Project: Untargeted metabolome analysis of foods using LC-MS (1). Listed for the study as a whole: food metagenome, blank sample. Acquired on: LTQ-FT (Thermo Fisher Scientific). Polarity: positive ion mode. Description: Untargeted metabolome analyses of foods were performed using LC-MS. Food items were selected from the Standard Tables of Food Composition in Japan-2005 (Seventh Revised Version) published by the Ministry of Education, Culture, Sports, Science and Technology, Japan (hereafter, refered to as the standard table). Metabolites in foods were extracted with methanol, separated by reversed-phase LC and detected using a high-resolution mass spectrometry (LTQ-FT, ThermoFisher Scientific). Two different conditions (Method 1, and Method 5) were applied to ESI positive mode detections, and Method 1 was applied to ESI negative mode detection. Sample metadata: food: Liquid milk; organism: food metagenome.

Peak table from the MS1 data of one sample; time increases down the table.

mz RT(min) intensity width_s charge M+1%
950.610 44.11 5.4e4 12 - -
732.305 44.11 4.7e4 17 - -
1254.379 44.11 3.9e4 19 - -
815.885 44.11 3.8e4 15 - -
815.975 44.11 3.5e4 23 - -
855.649 44.11 3.3e4 23 2 74
951.165 44.11 2.6e4 15 - -
767.998 44.15 1.1e5 12 - -
768.199 44.15 7.3e4 14 - -
690.496 44.15 5.8e4 15 - -
613.777 44.15 5.7e4 15 - -
1097.577 44.15 5.3e4 34 - -
1221.782 44.15 5.2e4 17 1 56
1221.928 44.15 4.8e4 19 - -
1254.664 44.15 4.7e4 19 - -
767.596 44.15 4.5e4 10 - -
1097.834 44.15 4.4e4 19 - -
951.053 44.15 4.3e4 12 - -
959.245 44.15 4.2e4 12 - -
855.549 44.15 3.5e4 14 2 96
1069.310 44.15 2.9e4 17 2 107
1235.637 44.15 2.8e4 15 - -
767.797 44.18 1.1e5 12 - -
959.747 44.18 8.9e4 14 2 64
1222.357 44.18 6.6e4 19 - -
1222.499 44.18 5.7e4 21 - -
1222.643 44.18 5.5e4 17 - -
950.718 44.18 5.3e4 19 - -
1069.435 44.18 5.3e4 14 - -
950.835 44.18 4.6e4 14 - -
768.598 44.18 3.6e4 12 - -
855.749 44.18 3.4e4 17 2 84
960.497 44.18 3.0e4 10 - -
1222.215 44.21 7.6e4 16 - -
1222.070 44.21 7.5e4 17 - -
950.945 44.21 4.1e4 23 - -
822.257 44.21 3.3e4 16 - -
821.856 44.21 3.2e4 10 - -
822.056 44.25 4.7e4 14 - -
1069.561 44.25 4.6e4 25 - -
855.950 44.25 4.0e4 21 - -
1312.249 44.25 2.8e4 16 - -
938.302 44.25 2.7e4 10 - -
937.903 44.28 6.3e4 12 - -
908.352 44.28 5.6e4 20 - -
938.104 44.28 4.4e4 12 - -
908.493 44.28 3.4e4 10 - -
706.718 44.28 3.3e4 14 - -
1148.342 44.28 2.8e4 18 - -
747.017 44.31 1.9e5 14 - -
746.817 44.31 1.3e5 18 - -
747.218 44.31 1.1e5 16 - -
622.682 44.31 7.8e4 16 - -
747.418 44.31 6.9e4 14 - -
1039.231 44.31 5.0e4 16 - -
835.337 44.31 4.1e4 16 - -
937.703 44.31 4.1e4 12 - -
908.209 44.31 4.1e4 18 - -
794.933 44.31 3.2e4 12 - -
835.248 44.31 3.1e4 29 - -
1059.910 44.31 2.9e4 14 - -
746.616 44.34 7.2e4 12 1 39
622.514 44.34 7.0e4 12 3 72
1059.408 44.34 5.4e4 20 - -
1059.241 44.34 4.9e4 12 2 100
808.198 44.34 4.8e4 13 - -
908.064 44.34 4.7e4 12 - -
1059.577 44.34 4.3e4 20 - -
1039.563 44.34 2.7e4 10 - -
870.369 44.37 4.1e4 23 - -
1028.251 44.37 4.0e4 23 - -
1312.389 44.37 2.9e4 21 - -
765.893 44.37 2.8e4 27 - -
863.445 44.41 4.6e4 26 - -
870.445 44.41 4.5e4 27 - -
785.224 44.41 3.9e4 28 - -
799.497 44.41 3.2e4 10 - -
785.405 44.44 8.7e4 24 - -
794.777 44.44 7.2e4 10 - -
794.957 44.44 6.2e4 17 - -
874.555 44.44 6.0e4 14 - -
785.312 44.44 5.1e4 21 - -
942.566 44.44 5.0e4 13 - -
870.212 44.44 4.6e4 21 - -
789.162 44.44 4.4e4 16 - -
942.732 44.44 4.4e4 23 - -
961.501 44.44 4.2e4 21 - -
785.495 44.44 4.1e4 24 - -
808.126 44.44 4.1e4 12 - -
738.467 44.44 3.7e4 22 - -
785.132 44.44 3.6e4 22 - -
888.065 44.44 3.6e4 18 - -
1297.112 44.44 2.8e4 23 - -
738.802 44.47 1.9e5 15 - -
1266.232 44.47 1.6e5 18 - -
1107.576 44.47 1.5e5 18 2 67
738.551 44.47 1.0e5 12 3 177
886.062 44.47 9.0e4 13 2 114
942.815 44.47 7.8e4 14 - -
794.682 44.47 7.3e4 8 - -
874.154 44.47 7.1e4 22 - -
1108.201 44.47 5.3e4 20 - -
942.648 44.47 5.3e4 27 - -
870.059 44.47 5.1e4 15 - -
1413.724 44.47 5.0e4 17 - -
682.201 44.47 4.8e4 15 - -
1413.350 44.47 4.7e4 20 - -
960.955 44.47 4.7e4 22 - -
1439.403 44.47 4.5e4 13 - -
870.290 44.47 4.3e4 23 - -
786.230 44.47 4.2e4 13 - -
1476.268 44.47 4.0e4 18 3 147
1235.371 44.47 4.0e4 22 - -
1248.772 44.47 3.5e4 11 - -
825.796 44.47 2.8e4 17 - -
682.356 44.47 2.6e4 14 - -
1265.799 44.50 2.8e5 14 - -
886.361 44.50 2.8e5 16 - -
1266.088 44.50 2.2e5 11 - -
1265.513 44.50 2.1e5 16 1 27
886.161 44.50 1.8e5 14 2 65
1265.371 44.50 1.6e5 16 1 58
1107.450 44.50 1.6e5 18 2 109
806.148 44.50 1.4e5 18 - -
886.462 44.50 1.3e5 20 - -
984.847 44.50 1.3e5 14 - -
739.135 44.50 1.1e5 10 - -
1248.506 44.50 8.7e4 22 - -
1248.361 44.50 7.7e4 17 - -
864.460 44.50 7.6e4 22 - -
985.068 44.50 6.8e4 18 - -
960.399 44.50 6.3e4 16 - -
870.137 44.50 5.6e4 24 - -
1265.230 44.50 5.5e4 24 - -
682.048 44.50 5.4e4 21 - -
1248.796 44.50 5.2e4 15 - -
1235.512 44.50 5.1e4 14 - -
1413.479 44.50 5.0e4 11 - -
1080.061 44.50 4.8e4 28 2 145
720.633 44.50 4.8e4 18 - -
1080.323 44.50 4.5e4 18 2 108
1476.435 44.50 4.4e4 16 2 103
865.058 44.50 4.3e4 20 - -
886.862 44.50 4.1e4 11 1 89
971.617 44.50 3.8e4 13 - -
795.232 44.50 3.7e4 16 - -
1296.829 44.50 3.1e4 13 - -
1130.876 44.50 3.1e4 13 - -
870.520 44.50 3.1e4 22 - -
808.340 44.50 3.0e4 23 - -
1440.259 44.50 2.8e4 11 - -
1098.573 44.50 2.7e4 29 - -
805.875 44.54 2.7e5 14 - -
805.966 44.54 2.6e5 14 - -
1265.943 44.54 2.6e5 18 - -
1265.657 44.54 2.5e5 18 1 14
806.057 44.54 1.9e5 16 - -
805.693 44.54 1.9e5 14 - -
1107.702 44.54 1.8e5 18 - -
738.719 44.54 1.5e5 19 3 78
738.635 44.54 1.5e5 18 3 84
1234.642 44.54 1.3e5 16 - -
864.560 44.54 1.2e5 14 - -
864.761 44.54 1.1e5 16 - -
738.552 44.54 1.0e5 10 3 173
785.963 44.54 8.2e4 14 - -
786.051 44.54 8.0e4 12 - -
960.509 44.54 7.4e4 14 - -
681.969 44.54 7.2e4 15 - -
1080.696 44.54 7.0e4 12 - -
971.171 44.54 6.5e4 17 3 88
681.893 44.54 6.1e4 15 - -
794.868 44.54 5.9e4 19 - -
1248.075 44.54 5.9e4 20 - -
1248.222 44.54 5.6e4 15 - -
886.764 44.54 4.7e4 20 - -
942.896 44.54 4.5e4 26 - -
1477.106 44.54 4.1e4 10 - -
794.595 44.54 4.0e4 20 - -
1280.223 44.54 3.4e4 25 - -
1340.259 44.54 3.2e4 16 - -
986.513 44.54 2.6e4 17 - -
805.783 44.57 2.9e5 18 - -
886.261 44.57 1.9e5 16 - -
786.237 44.57 1.3e5 10 - -
864.659 44.57 1.3e5 14 - -
806.239 44.57 1.2e5 16 - -
1234.210 44.57 1.0e5 26 - -
786.325 44.57 1.0e5 10 - -
1234.799 44.57 9.5e4 18 - -
863.545 44.57 8.7e4 24 - -
1107.327 44.57 8.5e4 16 2 169
1235.086 44.57 8.1e4 18 - -
864.360 44.57 7.5e4 16 2 81
795.050 44.57 6.9e4 8 - -
874.053 44.57 6.2e4 16 - -
984.399 44.57 6.1e4 17 3 201
1248.653 44.57 5.8e4 16 - -
805.509 44.57 5.7e4 14 - -
681.816 44.57 5.3e4 14 - -
720.799 44.57 5.1e4 16 - -
1476.772 44.57 4.9e4 20 - -
984.959 44.57 4.7e4 22 - -
794.687 44.57 4.6e4 12 - -
785.871 44.57 4.2e4 24 - -
960.842 44.57 4.1e4 16 - -
1279.791 44.57 4.0e4 14 - -
1279.939 44.57 3.8e4 37 - -
1292.803 44.57 3.6e4 12 - -
1107.200 44.57 3.5e4 12 - -
807.513 44.57 3.2e4 8 - -
1339.974 44.57 3.1e4 15 - -
1098.720 44.57 3.0e4 22 - -
985.180 44.57 3.0e4 26 - -
1234.941 44.60 1.2e5 20 - -
805.601 44.60 1.1e5 20 - -
984.512 44.60 8.8e4 16 - -
786.144 44.60 8.7e4 14 - -
960.622 44.60 7.7e4 16 - -
1080.448 44.60 7.5e4 14 - -
984.623 44.60 6.9e4 23 - -
960.731 44.60 6.2e4 14 - -
1235.229 44.60 6.1e4 12 - -
720.715 44.60 6.0e4 12 - -
1248.935 44.60 5.4e4 22 - -
785.588 44.60 5.0e4 24 - -
806.420 44.60 4.9e4 19 1 69
786.055 44.60 4.7e4 20 - -
682.123 44.60 4.7e4 21 - -
806.328 44.60 4.5e4 15 - -
786.418 44.60 4.1e4 18 - -
885.962 44.60 3.6e4 14 1 80
807.984 44.60 3.5e4 21 - -
720.548 44.60 2.9e4 22 3 100
720.965 44.60 2.7e4 16 - -
1438.742 44.63 1.3e5 18 1 29
863.947 44.63 1.2e5 30 1 50
1079.307 44.63 1.1e5 16 2 88
1079.933 44.63 7.0e4 28 1 52
959.270 44.63 5.8e4 16 1 84
785.316 44.63 5.1e4 20 - -
394.587 44.63 4.7e4 35 - -
864.247 44.63 4.5e4 24 - -
786.509 44.63 3.8e4 24 - -
1081.434 44.63 3.1e4 8 - -
502.193 44.63 2.8e4 24 - -
1233.780 44.67 4.0e5 16 - -
1233.352 44.67 3.2e5 18 1 24
959.606 44.67 2.2e5 14 - -
1233.211 44.67 2.0e5 20 - -
1079.557 44.67 1.8e5 16 - -
863.847 44.67 1.6e5 22 - -
863.647 44.67 1.4e5 16 2 57
1439.076 44.67 1.2e5 14 - -
1233.065 44.67 8.7e4 18 - -
1079.182 44.67 8.6e4 14 2 159
1439.410 44.67 6.4e4 28 1 44
1438.574 44.67 5.3e4 28 3 234
808.200 44.67 3.7e4 18 - -
1263.382 44.67 3.3e4 14 - -
1233.924 44.70 2.8e5 22 - -
959.718 44.70 2.5e5 12 - -
959.496 44.70 2.0e5 20 3 113
1234.066 44.70 1.9e5 16 - -
863.746 44.70 1.5e5 20 - -
959.941 44.70 1.4e5 20 - -
960.052 44.70 1.1e5 18 - -
1233.416 44.70 3.0e4 12 - -
1079.433 44.74 1.7e5 18 - -
864.048 44.74 1.1e5 30 - -
959.384 44.74 8.8e4 24 - -
1079.055 44.74 4.5e4 20 - -
1129.727 44.77 6.3e4 14 - -
1317.500 44.77 5.4e4 16 3 238
804.149 44.77 4.7e4 10 - -
1005.742 44.77 4.4e4 27 - -
988.381 44.77 4.1e4 10 2 115
1317.678 44.81 1.2e5 12 - -
1318.012 44.81 1.2e5 16 - -
905.166 44.81 6.9e4 22 - -
988.758 44.81 4.6e4 16 - -
1130.151 44.81 4.1e4 10 - -
1145.040 44.81 3.6e4 10 - -
804.240 44.81 3.5e4 8 - -
754.472 44.81 3.1e4 19 - -
1317.344 44.81 3.0e4 14 - -
1204.058 44.81 2.7e4 12 - -
884.562 44.81 2.6e4 16 - -
1010.518 44.84 2.2e5 10 3 170
905.066 44.84 1.0e5 20 - -
1129.868 44.84 8.9e4 14 - -
988.507 44.84 6.5e4 10 - -
1129.580 44.84 6.4e4 15 - -
822.970 44.84 5.9e4 26 - -
904.864 44.84 5.8e4 30 - -
988.636 44.84 4.3e4 16 - -
804.423 44.84 3.1e4 14 - -
904.966 44.87 6.9e4 21 - -
1065.019 44.87 3.9e4 12 2 123
1130.832 44.87 3.7e4 11 - -
1292.525 44.90 1.4e5 21 - -
1292.810 44.90 9.5e4 20 - -
1005.514 44.90 8.2e4 7 - -
920.652 44.90 7.8e4 16 - -
823.061 44.90 7.3e4 14 - -
691.378 44.90 6.2e4 15 - -
905.265 44.90 5.5e4 25 - -
691.600 44.90 3.8e4 15 - -
1397.458 44.90 3.7e4 16 - -
1291.957 44.90 3.3e4 16 - -
1036.232 44.93 2.9e5 9 3 173
888.630 44.93 1.9e5 13 - -
777.676 44.93 1.6e5 16 - -
777.550 44.93 1.5e5 9 2 53
777.801 44.93 1.5e5 16 - -
888.773 44.93 1.5e5 13 - -
1292.667 44.93 1.3e5 16 - -
777.927 44.93 1.0e5 11 - -
889.059 44.93 9.6e4 15 - -
1243.680 44.93 8.8e4 11 - -
822.696 44.93 8.4e4 11 - -
1243.882 44.93 7.6e4 22 - -
1244.087 44.93 7.0e4 37 - -
619.336 44.93 6.7e4 11 2 83
931.977 44.93 6.7e4 14 - -
889.202 44.93 6.2e4 16 - -
1292.098 44.93 6.2e4 13 - -
860.361 44.93 5.7e4 11 - -
1005.629 44.93 4.8e4 13 - -
690.531 44.93 4.5e4 11 - -
931.889 44.93 4.2e4 18 - -
860.205 44.93 4.1e4 22 - -
1005.403 44.93 4.0e4 21 - -
891.657 44.93 3.2e4 23 - -
799.334 44.93 3.1e4 13 - -
1037.171 44.93 3.1e4 9 3 207
888.487 44.96 1.5e5 14 - -
888.916 44.96 1.5e5 11 - -
1292.380 44.96 1.2e5 26 - -
920.792 44.96 1.0e5 14 - -
1292.237 44.96 9.0e4 18 - -
822.788 44.96 8.2e4 20 - -
920.937 44.96 6.8e4 15 - -
874.252 44.96 6.8e4 14 - -
805.819 44.96 6.6e4 11 - -
1292.958 44.96 5.9e4 20 - -
932.141 44.96 5.9e4 7 - -
777.424 44.96 5.1e4 15 - -
1073.924 44.96 4.7e4 13 3 136
823.154 44.96 4.6e4 13 - -
860.516 44.96 4.2e4 15 - -
1397.584 44.96 4.1e4 16 - -
1073.758 44.96 4.0e4 11 3 227
1131.083 44.96 3.9e4 19 - -
1244.279 44.96 3.5e4 11 - -
889.346 44.96 3.4e4 15 - -
1005.850 44.96 3.4e4 27 - -
1397.328 44.96 2.6e4 9 - -
795.054 44.99 8.5e4 18 - -
891.158 44.99 6.7e4 11 - -
874.654 44.99 6.5e4 9 - -
990.396 44.99 6.1e4 11 - -
860.438 44.99 5.7e4 15 - -
1005.406 44.99 5.2e4 16 - -
805.946 44.99 5.1e4 11 - -
921.221 44.99 4.7e4 16 - -
792.958 44.99 4.5e4 11 3 150
799.121 44.99 4.5e4 16 - -
778.175 44.99 4.5e4 20 - -
754.306 44.99 4.1e4 18 - -
1273.084 44.99 3.9e4 9 - -
793.200 44.99 3.9e4 16 - -
691.713 44.99 3.6e4 7 - -
1016.515 44.99 3.5e4 16 - -
1131.207 44.99 3.4e4 15 - -
727.297 45.02 3.4e5 11 - -
1090.319 45.02 2.9e5 16 2 99
727.380 45.02 2.8e5 16 - -
793.779 45.02 2.8e5 14 1 21
1246.938 45.02 2.4e5 16 - -
1090.945 45.02 2.0e5 14 - -
727.630 45.02 1.6e5 13 - -
727.130 45.02 1.6e5 16 3 178
1246.141 45.02 1.2e5 14 - -
690.517 45.02 1.1e5 26 - -
789.158 45.02 8.6e4 31 - -
671.583 45.02 8.2e4 11 - -
1253.926 45.02 7.2e4 16 - -
795.324 45.02 6.8e4 16 1 66
822.880 45.02 6.1e4 20 - -
716.396 45.02 5.5e4 13 - -
1036.066 45.02 5.5e4 20 - -
872.819 45.02 5.5e4 11 - -
1293.094 45.02 5.4e4 32 - -
1273.355 45.02 3.8e4 9 - -
836.853 45.02 3.7e4 20 - -
460.354 45.02 3.5e4 30 - -
845.074 45.02 3.3e4 28 - -
840.137 45.02 3.2e4 33 - -
841.121 45.02 2.8e4 57 - -
